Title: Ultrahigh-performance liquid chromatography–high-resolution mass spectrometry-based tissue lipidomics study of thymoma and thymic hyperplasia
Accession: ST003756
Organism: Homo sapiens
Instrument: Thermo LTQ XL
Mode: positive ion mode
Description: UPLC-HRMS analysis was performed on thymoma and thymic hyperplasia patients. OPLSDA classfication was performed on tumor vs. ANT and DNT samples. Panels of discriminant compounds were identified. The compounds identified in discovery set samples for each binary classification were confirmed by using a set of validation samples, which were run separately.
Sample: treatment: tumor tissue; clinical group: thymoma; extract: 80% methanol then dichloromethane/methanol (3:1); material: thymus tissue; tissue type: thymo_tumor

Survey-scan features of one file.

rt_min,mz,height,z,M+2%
0.06,132.101,6.3e4,-,-
0.16,121.122,4.4e4,-,-
0.20,177.033,1.2e5,-,-
0.20,111.091,7.0e4,-,-
0.24,113.107,1.1e5,-,-
0.30,113.107,1.1e5,-,-
0.32,115.122,8.4e4,-,-
0.32,174.160,7.5e4,-,-
0.44,384.347,7.1e4,1,-
0.44,121.122,7.0e4,-,-
0.46,132.101,8.7e4,-,-
0.49,522.200,2.5e4,-,-
0.51,176.127,4.0e4,-,-
0.51,166.053,3.0e4,-,-
0.51,527.155,1.9e4,-,-
0.52,248.149,3.6e4,-,-
0.52,446.891,3.6e4,-,-
0.52,229.154,3.4e4,-,-
0.52,388.252,3.4e4,-,-
0.52,409.187,3.2e4,-,-
0.52,291.069,3.0e4,-,-
0.52,432.277,3.0e4,-,-
0.52,238.044,1.5e4,-,-
0.52,570.312,1.4e4,-,-
0.54,358.200,1.2e5,1,-
0.54,462.858,1.2e5,-,-
0.54,305.156,8.5e4,-,-
0.54,446.885,7.2e4,-,-
0.54,216.063,6.0e4,-,-
0.54,196.855,5.7e4,-,-
0.54,146.092,5.2e4,-,-
0.54,307.043,5.2e4,-,-
0.54,143.048,4.8e4,-,-
0.54,172.094,4.7e4,-,-
0.54,261.130,4.3e4,-,-
0.54,207.014,3.7e4,-,-
0.54,344.226,3.6e4,-,-
0.54,185.959,3.5e4,-,-
0.54,143.081,3.3e4,-,-
0.54,541.258,3.3e4,-,-
0.54,120.101,3.2e4,-,-
0.54,300.201,2.9e4,-,-
0.54,169.058,2.8e4,-,-
0.54,294.938,2.8e4,-,-
0.54,453.212,2.5e4,-,-
0.54,233.078,2.4e4,-,-
0.54,306.006,2.4e4,-,-
0.54,476.303,2.3e4,-,-
0.54,570.301,2.3e4,-,-
0.54,429.195,2.2e4,-,-
0.54,384.845,2.0e4,-,-
0.54,256.175,1.9e4,-,-
0.54,195.058,1.9e4,-,-
0.54,585.284,1.8e4,-,-
0.54,136.047,1.7e4,-,-
0.54,618.039,1.7e4,-,-
0.54,520.329,1.6e4,-,-
0.54,321.934,1.5e4,-,-
0.54,248.869,1.4e4,-,-
0.54,276.000,1.3e4,-,-
0.54,217.165,1.3e4,-,-
0.54,393.207,1.3e4,-,-
0.54,144.101,1.3e4,-,-
0.54,241.424,1.2e4,-,-
0.54,543.129,1.1e4,-,-
0.55,409.181,1.1e5,-,-
0.55,321.130,1.0e5,-,-
0.55,112.895,9.7e4,-,-
0.55,478.833,8.5e4,-,-
0.55,277.104,8.5e4,-,-
0.55,287.243,7.9e4,-,-
0.55,163.977,7.1e4,-,-
0.55,342.859,6.5e4,-,-
0.55,453.207,6.0e4,1,-
0.55,283.741,4.9e4,-,-
0.55,497.233,4.9e4,-,-
0.55,241.154,4.4e4,-,-
0.55,198.745,3.5e4,-,-
0.55,341.221,3.2e4,-,-
0.55,306.263,3.1e4,-,-
0.55,494.807,3.1e4,-,-
0.55,185.032,2.8e4,-,-
0.55,246.169,2.7e4,-,-
0.55,204.118,2.6e4,-,-
0.55,201.933,2.3e4,-,-
0.55,242.925,2.2e4,-,-
0.55,328.884,2.2e4,-,-
0.55,614.806,2.2e4,-,-
0.55,394.873,2.1e4,-,-
0.55,258.159,1.6e4,-,-
0.55,184.094,1.3e4,-,-
0.55,196.933,1.3e4,-,-
0.55,478.840,1.2e4,-,-
0.55,358.961,1.1e4,-,-
0.55,196.773,1.1e4,-,-
0.57,192.910,8.4e4,-,-
0.57,169.076,6.8e4,-,-
0.57,130.086,6.1e4,-,-
0.57,176.935,5.6e4,-,-
0.57,152.022,4.5e4,-,-
0.57,273.167,3.8e4,-,-
0.57,156.042,3.3e4,-,-
0.57,104.093,3.0e4,-,-
0.57,204.128,2.9e4,-,-
0.57,258.899,2.8e4,-,-
0.57,198.743,2.6e4,-,-
0.57,114.892,2.3e4,-,-
0.57,359.945,2.0e4,-,-
0.57,254.018,1.9e4,-,-
0.57,198.749,1.9e4,-,-
0.57,400.816,1.7e4,-,-
0.57,343.971,1.7e4,-,-
0.57,582.264,1.6e4,-,-
0.57,516.329,1.4e4,-,-
0.57,584.279,1.3e4,-,-
0.58,106.950,8.6e4,-,-
0.58,130.049,7.3e4,-,-
0.58,409.159,5.6e4,-,-
0.58,293.160,3.1e4,-,-
0.58,334.294,3.0e4,-,-
0.58,162.106,2.5e4,-,-
0.58,133.096,2.5e4,-,-
0.58,548.283,2.4e4,-,-
0.58,189.134,2.1e4,-,-
0.58,200.068,1.9e4,-,-
0.58,207.998,1.8e4,-,-
0.58,289.140,1.6e4,-,-
0.58,410.846,1.4e4,-,-
0.58,274.873,1.3e4,-,-
0.58,576.290,1.3e4,-,-
0.58,102.054,1.2e4,-,-
0.60,150.058,1.0e5,-,-
0.60,133.060,6.9e4,-,-
0.60,566.268,4.3e4,1,-
0.60,550.274,3.4e4,-,-
0.60,548.258,3.2e4,-,-
0.60,205.097,3.0e4,-,-
0.60,552.289,2.3e4,-,-
0.60,134.026,2.1e4,-,-
0.60,475.277,2.0e4,-,-
0.60,568.285,1.9e4,-,-
0.60,228.195,1.6e4,-,-
0.60,528.267,1.1e4,-,-
0.61,437.191,9.7e4,1,-
0.61,432.219,3.6e4,-,-
0.61,598.258,3.6e4,-,-
0.61,406.351,2.2e4,-,-
0.62,147.112,1.1e5,-,-
0.62,576.313,3.4e4,-,-
0.62,273.493,3.0e4,-,-
0.62,572.234,2.9e4,-,-
0.62,149.063,2.2e4,-,-
0.62,576.334,1.8e4,-,-
0.62,556.261,1.4e4,-,-
0.62,580.240,1.3e4,-,-
0.62,530.271,1.3e4,-,-
0.64,660.443,9.2e4,1,-
0.64,540.304,3.7e4,-,-
0.64,710.456,3.3e4,-,-
0.64,818.408,2.4e4,-,-
0.64,429.204,2.1e4,-,-
0.64,558.315,1.9e4,-,-
0.64,546.304,1.6e4,-,-
0.64,618.323,1.4e4,-,-
0.64,108.060,1.1e4,-,-
0.65,275.282,6.0e4,-,-
0.65,556.240,5.0e4,1,-
0.65,558.279,3.8e4,1,-
0.65,532.264,2.2e4,-,-
0.65,524.281,2.0e4,-,-
0.65,618.052,1.5e4,-,-
0.65,241.428,1.1e4,-,-
0.67,516.269,1.0e5,1,-
0.67,542.285,8.3e4,1,-
0.67,156.076,7.1e4,-,-
0.67,488.297,6.9e4,1,-
0.67,846.437,4.8e4,1,-
0.67,275.267,4.0e4,-,-
0.67,576.326,3.9e4,1,-
0.67,432.254,3.9e4,-,-
0.67,275.289,3.1e4,-,-
0.67,555.523,2.8e4,-,-
0.67,244.263,2.7e4,-,-
0.67,170.066,2.5e4,-,-
0.67,794.968,2.4e4,-,-
0.67,425.143,2.3e4,-,-
0.67,732.502,2.2e4,-,-
0.67,520.315,2.0e4,-,-
0.67,145.169,1.8e4,-,-
0.67,391.351,1.7e4,-,-
0.67,965.704,1.6e4,-,-
0.67,562.347,1.4e4,-,-
0.67,277.280,1.2e4,-,-
0.68,275.284,6.6e4,-,-
0.68,503.309,4.9e4,1,-
0.68,200.237,4.4e4,-,-
0.68,718.499,4.2e4,1,-
0.68,616.417,1.2e4,-,-
0.68,476.262,1.1e4,-,-
0.70,316.284,7.7e4,-,-
0.70,288.289,4.4e4,-,-
0.70,540.267,3.6e4,1,-
0.70,528.305,3.2e4,-,-
0.70,562.310,2.2e4,-,-
0.70,214.252,2.0e4,-,-
0.70,246.152,1.9e4,-,-
0.70,343.294,1.4e4,-,-
0.70,186.221,1.4e4,-,-
0.70,314.268,1.3e4,-,-
0.71,544.300,4.1e4,-,-
0.71,134.044,2.9e4,-,-
0.71,171.149,1.1e4,-,-
0.73,256.263,9.0e4,-,-
0.73,294.242,8.3e4,1,-
0.73,278.247,4.2e4,-,-
0.73,546.315,3.2e4,-,-
0.73,177.033,2.8e4,-,-
0.73,111.091,1.8e4,-,-
0.73,150.058,1.6e4,-,-
0.73,332.197,1.3e4,-,-
0.74,280.247,7.6e4,-,-
0.74,220.111,2.9e4,-,-
0.74,238.180,2.7e4,-,-
0.74,301.177,2.3e4,-,-
0.74,339.299,2.0e4,-,-
0.74,662.327,1.5e4,-,-
0.74,308.278,1.5e4,-,-
0.74,259.109,1.3e4,-,-
0.76,114.065,8.0e4,-,-
0.76,206.096,3.8e4,-,-
0.76,570.279,3.3e4,-,-
0.76,621.300,2.8e4,-,-
0.76,318.240,1.8e4,-,-
0.76,538.230,1.6e4,-,-
0.76,314.341,1.6e4,-,-
0.76,659.255,1.4e4,-,-
0.76,716.505,1.4e4,-,-
0.76,115.122,1.4e4,-,-
0.76,112.086,1.2e4,-,-
0.77,298.274,9.7e4,1,-
0.77,336.229,6.7e4,-,-
0.77,546.280,6.6e4,1,-
0.77,518.321,4.8e4,1,-
0.77,258.279,4.4e4,-,-
0.77,576.408,3.5e4,-,-
0.77,603.289,2.2e4,-,-
0.77,620.433,1.9e4,-,-
0.77,352.223,1.9e4,-,-
0.77,359.326,1.9e4,-,-
0.77,492.307,1.6e4,-,-
0.77,295.226,1.6e4,-,-
0.77,641.362,1.5e4,-,-
0.77,484.382,1.5e4,-,-
0.77,664.342,1.5e4,-,-
0.79,488.357,1.1e5,1,-
0.79,279.159,7.3e4,-,-
0.79,532.382,6.7e4,-,-
0.79,606.293,5.6e4,-,-
0.79,372.309,2.9e4,-,-
0.79,196.849,2.6e4,-,-
0.79,597.336,2.3e4,-,-
0.79,527.323,2.1e4,-,-
0.79,614.327,1.6e4,-,-
0.79,572.295,1.3e4,-,-
0.79,618.373,1.3e4,-,-
0.79,476.274,1.2e4,-,-
0.80,509.286,8.7e4,1,-
0.80,566.320,8.2e4,1,30
0.80,406.137,6.4e4,-,-
0.80,1093.620,5.6e4,1,-
0.80,553.311,4.6e4,-,-
0.80,448.341,3.5e4,-,-
0.80,548.296,2.3e4,-,-
0.80,545.374,2.3e4,-,-
0.80,131.574,2.2e4,-,-
0.80,398.325,1.6e4,-,-
0.80,1049.556,1.4e4,-,-
0.80,449.287,1.4e4,-,-
0.82,421.233,5.6e4,-,-
0.82,1111.667,4.5e4,1,-
0.82,424.340,3.5e4,-,-
0.82,130.672,1.9e4,-,-
0.82,1037.650,1.9e4,-,-
0.82,284.294,1.2e4,-,-
0.82,136.337,1.2e4,-,-
0.82,640.342,1.2e4,-,-
0.83,540.247,1.2e5,1,-
0.83,116.182,1.2e5,-,-
0.83,356.278,6.8e4,-,-
0.83,995.608,4.7e4,1,-
0.83,114.288,4.3e4,-,-
0.83,1025.558,3.6e4,1,-
0.83,136.086,3.5e4,-,-
0.83,503.323,3.1e4,-,-
0.83,1041.531,2.9e4,-,-
0.83,198.748,2.7e4,-,-
0.83,116.294,2.6e4,-,-
0.83,429.187,2.5e4,-,-
0.83,516.306,1.7e4,-,-
0.83,196.934,1.5e4,-,-
0.85,1063.668,1.2e5,1,-
0.85,544.359,1.1e5,1,-
0.85,196.856,6.0e4,-,-
0.85,125.574,5.9e4,-,-
0.85,526.324,4.7e4,-,-
0.85,273.493,4.0e4,-,-
0.85,1004.549,3.8e4,-,-
0.85,794.987,2.6e4,-,-
0.85,196.858,2.0e4,-,-
0.85,125.825,1.9e4,-,-
0.85,508.279,1.8e4,-,-
0.85,544.417,1.8e4,-,-
0.85,485.280,1.7e4,-,-
0.85,503.602,1.5e4,-,-
0.85,198.753,1.4e4,-,-
0.85,523.347,1.4e4,-,-
0.86,505.299,1.1e5,-,-
0.86,374.362,9.6e4,1,-
0.86,452.276,4.6e4,-,-
0.86,525.276,2.6e4,-,-
0.86,572.253,2.6e4,1,-
0.86,284.331,2.4e4,-,-
0.86,418.388,2.1e4,-,-
0.86,342.372,1.7e4,-,-
0.86,558.292,1.6e4,-,-
0.88,502.316,1.1e5,-,-
0.88,298.346,5.5e4,-,-
0.88,1089.681,5.4e4,1,-
0.88,502.365,3.8e4,1,-
0.88,198.745,3.3e4,-,-
0.88,385.234,1.6e4,-,-
0.88,196.774,1.5e4,-,-
0.88,315.314,1.3e4,-,-
0.88,1042.534,1.2e4,-,-
0.88,552.337,1.2e4,-,-
0.88,241.413,1.2e4,-,-
0.89,482.323,7.1e4,1,-
0.89,114.401,5.9e4,-,-
0.89,400.377,4.4e4,-,-
0.89,1065.680,3.9e4,1,-
0.89,1025.580,2.0e4,1,-
0.89,198.741,1.8e4,-,-
0.89,361.249,1.5e4,-,-
0.89,718.427,1.5e4,-,-
0.91,1055.606,7.1e4,1,-
0.91,508.337,2.7e4,-,-
0.91,584.309,2.7e4,-,-
0.91,502.184,2.5e4,-,-
0.91,550.288,2.1e4,-,-
0.91,566.262,2.0e4,-,-
0.91,666.394,1.8e4,-,-
0.91,1091.705,1.7e4,-,-
0.91,574.312,1.5e4,-,-
0.91,132.078,1.3e4,-,-
0.91,616.342,1.2e4,-,-
0.92,480.156,1.1e5,1,18
0.92,429.342,7.3e4,1,-
0.92,463.129,4.7e4,-,-
0.92,1039.668,4.1e4,1,-
0.92,1065.692,3.0e4,1,-
0.92,600.465,1.8e4,-,-
0.92,648.384,1.8e4,-,-
0.92,1016.674,1.7e4,-,-
0.92,1015.668,1.6e4,-,-
0.92,484.269,1.5e4,-,-
0.92,573.302,1.3e4,-,-
0.92,658.509,1.2e4,-,-
0.94,1057.621,1.0e5,1,-
0.94,426.357,9.4e4,1,-
0.94,1041.683,7.5e4,1,-
0.94,1067.700,4.9e4,1,-
0.94,496.385,4.3e4,-,-
0.94,496.267,3.2e4,-,-
0.94,512.413,3.2e4,-,-
0.94,478.324,3.1e4,-,-
0.94,1008.610,3.0e4,-,-
0.94,468.388,2.8e4,-,-
0.94,455.358,2.7e4,-,-
0.94,556.439,2.4e4,-,-
0.94,496.447,1.4e4,-,-
0.94,706.462,1.2e4,-,-
0.95,198.749,2.6e4,-,-
0.95,311.305,2.6e4,-,-
0.95,955.574,2.6e4,1,-
0.95,610.369,2.2e4,-,-
0.95,429.176,2.2e4,-,-
0.95,957.591,2.1e4,-,-
0.95,452.372,2.0e4,-,-
0.95,973.620,1.8e4,-,-
0.95,522.308,1.8e4,-,-
0.95,444.367,1.7e4,-,-
0.95,531.340,1.6e4,-,-
0.95,1101.682,1.2e4,-,-
0.95,489.317,1.2e4,-,-
0.96,124.086,3.6e4,-,-
0.96,286.310,3.0e4,-,-
0.96,552.304,2.8e4,-,-
0.96,568.278,2.5e4,-,-
0.96,690.431,2.0e4,-,-
0.96,424.361,1.8e4,-,-
